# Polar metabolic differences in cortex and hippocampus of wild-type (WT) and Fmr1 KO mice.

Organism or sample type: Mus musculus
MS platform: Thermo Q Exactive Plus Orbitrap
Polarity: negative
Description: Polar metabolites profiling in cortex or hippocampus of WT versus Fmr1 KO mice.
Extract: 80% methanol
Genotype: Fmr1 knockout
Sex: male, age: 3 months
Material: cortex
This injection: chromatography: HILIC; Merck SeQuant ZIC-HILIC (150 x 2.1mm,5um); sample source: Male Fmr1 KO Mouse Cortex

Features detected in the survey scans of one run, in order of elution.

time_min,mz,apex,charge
8.23,215.114,1.3e5,-
8.23,346.124,1.3e5,-
8.23,345.994,1.1e5,-
8.23,91.027,9.0e4,-
8.23,169.097,7.1e4,-
8.23,358.416,7.0e4,-
8.23,414.171,5.9e4,-
8.23,220.178,4.4e4,-
8.23,171.066,3.8e4,-
8.23,164.115,3.2e4,-
8.24,304.078,1.5e5,-
8.24,669.340,5.4e4,-
8.24,515.081,3.9e4,-
8.26,116.071,3.9e5,-
8.26,121.040,3.4e5,-
8.26,190.035,2.4e5,-
8.26,187.097,2.2e5,-
8.26,145.053,2.2e5,-
8.26,132.065,1.2e5,-
8.26,185.154,8.7e4,-
8.26,145.077,8.2e4,-
8.26,78.955,7.6e4,-
8.26,314.088,5.5e4,-
8.26,154.086,5.5e4,-
8.26,500.111,5.2e4,-
8.26,333.059,3.8e4,-
8.26,502.011,3.4e4,-
8.26,402.165,2.8e5,1
8.26,346.267,9.3e4,-
8.26,385.147,4.9e4,-
8.28,121.028,3.9e5,-
8.28,145.054,3.3e5,-
8.28,378.105,1.6e5,-
8.28,275.089,1.6e5,-
8.28,159.065,9.4e4,-
8.28,125.017,8.6e4,-
8.28,86.023,8.1e4,-
8.28,162.957,6.4e4,-
8.28,259.057,6.1e4,-
8.28,285.073,6.0e4,-
8.28,116.034,5.5e4,-
8.28,362.102,5.2e4,-
8.28,429.170,4.5e4,-
8.28,241.012,4.1e4,-
8.28,536.067,4.1e4,-
8.28,309.110,3.7e4,-
8.28,407.201,8.4e4,-
8.28,538.271,5.1e4,-
8.30,206.030,3.5e5,-
8.30,337.090,3.1e5,-
8.30,139.983,2.5e5,-
8.30,276.131,1.5e5,-
8.30,96.976,1.0e5,-
8.30,147.067,8.8e4,-
8.30,336.106,8.3e4,-
8.30,159.102,6.4e4,-
8.30,97.039,6.3e4,-
8.30,303.103,6.2e4,-
8.30,97.149,5.8e4,-
8.30,346.109,5.2e4,-
8.30,98.006,4.2e4,-
8.30,347.024,4.1e4,-
8.30,155.107,3.9e4,-
8.30,93.035,3.7e4,-
8.30,265.148,3.6e4,-
8.31,298.113,3.9e5,1
8.31,345.982,6.1e4,-
8.31,648.286,4.5e4,-
8.31,356.051,3.3e4,-
8.33,125.034,2.5e5,-
8.33,277.059,2.2e5,-
8.33,173.081,1.6e5,-
8.33,84.044,1.5e5,-
8.33,187.108,1.4e5,-
8.33,364.091,1.3e5,-
8.33,493.053,1.3e5,-
8.33,302.055,1.2e5,-
8.33,128.047,9.3e4,-
8.33,307.067,8.3e4,-
8.33,514.107,7.5e4,-
8.33,73.568,7.4e4,-
8.33,255.077,7.4e4,-
8.33,130.055,7.3e4,-
8.33,299.100,6.8e4,-
8.33,111.019,6.6e4,-
8.33,335.045,4.7e4,-
8.33,433.113,4.4e4,-
8.33,232.059,4.3e4,-
8.33,253.050,3.7e4,-
8.33,386.147,6.2e4,-
8.33,507.150,4.6e4,-
8.33,602.140,4.1e4,-
8.35,101.071,3.5e5,-
8.35,124.000,2.5e5,-
8.35,313.113,1.1e5,-
8.35,183.040,9.0e4,-
8.35,427.114,6.3e4,-
8.35,338.092,5.3e4,-
8.35,317.285,4.5e4,-
8.35,314.019,3.9e4,-
8.35,298.101,3.6e4,-
8.35,436.113,3.3e4,-
8.36,316.035,3.0e5,-
8.37,167.043,3.3e5,-
8.37,99.044,2.1e5,-
8.37,71.012,2.0e5,-
8.37,247.039,1.8e5,-
8.37,298.024,1.7e5,1
8.37,490.151,1.4e5,-
8.37,165.018,1.2e5,-
8.37,294.029,9.3e4,-
8.37,334.053,9.3e4,1
8.37,372.053,8.3e4,-
8.37,727.155,6.1e4,-
8.37,189.053,5.4e4,-
8.37,250.145,4.8e4,-
8.37,272.045,4.0e4,-
8.37,328.046,3.5e4,-
8.38,381.110,1.6e5,-
8.38,511.161,1.1e5,-
8.38,313.072,3.8e4,-
8.38,254.034,3.6e4,-
8.38,474.069,3.5e4,-
8.40,365.135,3.3e5,1
8.40,292.059,3.0e5,1
8.40,145.079,1.6e5,-
8.40,270.077,1.4e5,-
8.40,145.004,1.4e5,-
8.40,82.028,1.0e5,-
8.40,281.045,9.6e4,-
8.40,380.092,8.4e4,-
8.40,243.062,6.5e4,-
8.40,314.067,4.3e4,-
8.40,470.061,3.7e4,-
8.40,522.088,3.9e5,-
8.40,653.140,1.3e5,1
8.40,636.176,1.0e5,-
8.40,597.089,3.5e4,-
8.40,308.032,3.4e4,-
8.42,123.994,3.6e5,-
8.42,124.052,3.6e5,-
8.42,145.050,2.0e5,-
8.42,253.002,1.7e5,-
8.42,189.003,1.4e5,-
8.42,665.069,9.7e4,-
8.42,423.095,6.0e4,-
8.42,292.046,5.5e4,-
8.42,285.022,4.0e4,-
8.43,505.107,3.5e5,1
8.43,357.027,7.1e4,-
8.43,374.054,6.8e4,-
8.43,380.073,5.1e4,-
8.44,630.122,3.9e5,1
8.44,721.101,2.3e5,-
8.44,596.085,2.0e5,-
8.44,150.022,1.9e5,-
8.44,101.059,1.3e5,-
8.44,204.051,1.3e5,-
8.44,234.991,1.0e5,-
8.44,337.078,1.0e5,-
8.44,755.136,9.1e4,-
8.44,249.055,8.9e4,-
8.44,523.092,7.2e4,1
8.44,491.154,5.2e4,-
8.44,327.309,4.8e4,-
8.44,235.170,4.8e4,-
8.44,238.127,4.6e4,-
8.45,390.048,7.3e4,-
8.45,272.008,4.1e4,-
8.45,319.048,3.4e4,-
8.47,521.034,1.8e5,-
8.47,367.052,1.7e5,-
8.47,378.073,1.3e5,-
8.47,365.036,8.2e4,-
8.47,912.132,7.6e4,-
8.47,353.062,7.0e4,-
8.47,301.967,6.2e4,-
8.47,295.228,5.0e4,-
8.47,242.220,4.5e4,-
8.47,632.117,8.0e4,-
8.49,80.964,3.3e5,-
8.49,375.038,3.0e5,-
8.49,418.027,1.8e5,-
8.49,113.034,1.6e5,-
8.49,108.011,1.3e5,-
8.49,371.083,5.9e4,-
8.49,328.127,5.2e4,-
8.52,200.056,3.1e5,-
8.52,751.078,3.1e5,-
8.52,750.084,2.8e5,-
8.52,201.021,2.7e5,-
8.52,196.028,1.7e5,-
8.52,80.955,1.1e5,-
8.52,345.063,5.6e4,-
8.52,376.032,1.7e5,-
8.52,396.006,1.1e5,1
8.52,273.042,6.9e4,-
8.52,396.018,5.9e4,-
8.52,646.049,5.7e4,-
8.54,113.054,1.7e5,-
8.54,250.020,1.7e5,-
8.54,807.138,1.3e5,-
8.54,293.012,1.1e5,-
8.54,503.043,1.1e5,-
8.54,425.054,8.8e4,-
8.54,270.216,7.2e4,-
8.54,599.196,6.7e4,-
8.54,549.062,8.9e4,-
8.54,359.024,6.9e4,-
8.56,668.057,2.2e5,1
8.56,273.000,1.3e5,-
8.56,286.978,1.0e5,-
8.56,252.021,9.3e4,-
8.56,411.983,7.6e4,-
8.56,550.068,6.2e4,-
8.57,627.064,8.6e4,-
8.57,628.059,6.5e4,-
8.57,429.956,3.4e4,-
8.59,175.099,3.6e5,-
8.59,175.000,2.6e5,-
8.59,682.118,2.5e5,-
8.59,556.106,2.3e5,-
8.59,251.026,2.1e5,-
8.59,95.979,1.5e5,-
8.59,322.021,1.4e5,-
8.59,101.060,1.3e5,-
8.59,437.020,1.3e5,-
8.59,341.109,7.6e4,-
8.59,249.149,7.1e4,-
8.59,681.121,1.7e5,-
8.59,558.103,4.3e4,-
8.61,278.998,3.2e5,-
8.61,806.136,2.9e5,-
8.61,250.145,7.5e4,-
8.61,220.178,6.3e4,-
8.61,375.003,1.2e5,1
8.61,278.002,9.1e4,-
8.61,684.114,4.7e4,-
8.61,383.104,3.5e4,-
8.63,174.950,2.6e5,-
8.63,325.185,2.2e5,-
8.63,99.044,1.9e5,-
8.63,117.007,1.2e5,-
8.63,163.999,1.0e5,-
8.63,83.012,9.6e4,-
8.64,557.104,1.3e5,-
8.64,548.045,6.9e4,-
8.64,589.093,6.6e4,-
8.66,89.042,2.0e5,-
8.66,683.119,1.1e5,-
8.66,335.095,7.8e4,-
8.66,356.060,6.9e4,-
8.66,305.904,6.8e4,-
8.66,466.123,6.6e4,-
8.66,648.163,5.8e4,-
8.66,483.106,1.9e5,1
8.66,578.088,3.5e4,-
8.68,146.039,2.8e5,-
8.68,124.016,2.5e5,-
8.68,135.029,1.9e5,-
8.68,306.043,7.6e4,-
8.68,304.061,7.3e4,-
8.68,393.048,6.1e4,-
8.68,306.034,6.1e4,-
8.68,423.030,7.9e4,-
8.68,647.159,7.3e4,-
8.70,123.991,3.5e5,-
8.70,254.078,2.4e5,1
8.70,434.089,1.4e5,-
8.70,176.040,1.2e5,-
8.70,321.130,8.7e4,-
8.70,289.069,7.7e4,-
8.70,228.064,7.2e4,-
8.70,270.216,5.5e4,-
8.71,507.115,3.7e4,-
8.73,306.091,3.0e5,1
8.73,309.076,2.8e5,-
8.73,95.960,1.9e5,-
8.73,101.060,1.2e5,-
8.73,76.519,1.2e5,-
8.73,87.044,1.1e5,-
8.73,98.023,1.1e5,-
8.73,401.016,1.0e5,-
8.73,262.087,7.8e4,-
8.73,351.077,2.0e5,-
8.73,264.109,7.7e4,-
8.75,117.018,2.2e5,-
8.75,179.988,1.5e5,-
8.75,242.078,7.4e4,-
8.75,357.063,6.9e4,-
8.75,337.011,6.1e4,-
8.75,391.033,1.2e5,-
8.75,490.095,4.4e4,-
8.75,383.104,4.2e4,-
8.75,293.030,3.4e4,-
8.77,321.037,2.9e5,1
8.77,614.158,2.4e5,1
8.77,613.161,1.9e5,-
8.77,358.058,1.8e5,-
8.77,293.043,1.7e5,-
8.77,146.102,1.5e5,-
8.77,453.073,1.2e5,-
8.77,286.061,1.1e5,-
8.77,228.064,9.4e4,-
8.77,257.176,9.0e4,-
8.77,490.146,7.8e4,-
8.77,310.078,7.8e4,-
8.77,390.036,5.8e4,-
8.78,482.122,2.2e5,-
8.78,372.055,3.5e4,-
8.80,113.043,2.5e5,-
8.80,328.059,1.9e5,-
8.80,273.092,1.7e5,-
8.80,339.063,1.2e5,-
8.80,260.089,1.0e5,-
8.80,267.233,9.8e4,-
8.80,533.139,3.6e4,-
8.82,115.075,3.5e5,-
8.82,382.101,2.6e5,-
8.82,72.008,1.8e5,-
8.82,489.143,1.7e5,-
8.82,130.039,1.3e5,-
8.82,116.023,1.1e5,-
8.82,154.086,8.4e4,-
8.82,390.081,8.3e4,-
8.82,397.129,7.5e4,-
8.82,460.026,7.5e4,-
8.82,481.102,7.1e4,-
8.83,503.108,4.8e4,-
8.84,130.055,3.0e5,-
8.84,97.149,1.8e5,-
8.84,521.133,1.7e5,-
8.84,228.099,1.5e5,-
8.84,305.905,7.6e4,-
8.85,329.112,3.0e5,-
8.85,330.064,8.2e4,-
8.85,551.037,7.1e4,-
8.85,521.104,3.4e4,-
8.87,307.114,2.1e5,-
8.87,532.155,1.5e5,-
8.87,294.052,1.1e5,-
8.87,389.096,9.8e4,-
8.87,664.191,1.1e5,1
8.87,522.131,6.1e4,1
8.87,425.064,4.1e4,-
8.89,147.042,3.8e5,-
8.89,315.081,2.0e5,1
8.89,168.042,1.6e5,-
8.89,228.064,1.4e5,-
8.89,397.114,8.0e4,-
8.89,411.078,7.7e4,-
8.90,572.163,4.8e4,-
8.90,306.133,3.9e4,-
8.91,196.022,3.4e5,-
8.91,357.107,2.5e5,1
8.91,70.028,2.5e5,-
8.91,134.033,2.3e5,-
8.91,362.998,1.1e5,-
8.91,495.101,9.9e4,2
8.91,627.122,7.3e4,-
8.91,315.069,7.2e4,-
8.91,537.097,7.2e4,-
8.92,611.145,6.6e4,-
8.92,468.129,5.7e4,1
8.94,343.076,3.8e5,1
8.94,130.054,2.8e5,-
8.94,126.030,2.1e5,-
8.94,478.090,2.1e5,-
8.94,122.984,2.0e5,-
8.94,354.027,1.1e5,-
8.94,250.093,1.0e5,-
8.94,343.063,7.6e4,-
8.94,331.046,6.2e4,-
8.94,387.046,4.2e4,-
8.96,131.047,1.9e5,-
8.96,228.064,1.1e5,-
8.96,413.081,9.3e4,-
8.97,634.153,2.9e5,-
8.97,337.077,7.1e4,1
8.97,386.062,4.0e4,-
8.97,607.131,3.6e4,-
8.97,479.094,3.5e4,-
8.97,529.121,3.4e4,-
8.99,96.992,3.8e5,-
8.99,558.065,3.5e5,-
8.99,334.126,2.0e5,-
8.99,147.051,1.9e5,-
8.99,72.008,1.4e5,-
8.99,127.050,1.3e5,-
8.99,343.091,1.3e5,1
8.99,315.096,1.1e5,-
8.99,560.080,7.2e4,-
8.99,475.097,5.6e4,1
8.99,302.055,5.2e4,-
8.99,595.043,4.6e4,1
8.99,480.183,3.9e4,-
8.99,573.020,3.7e4,-
9.01,662.149,3.7e5,1
9.01,132.023,2.9e5,-
9.01,301.065,1.8e5,1
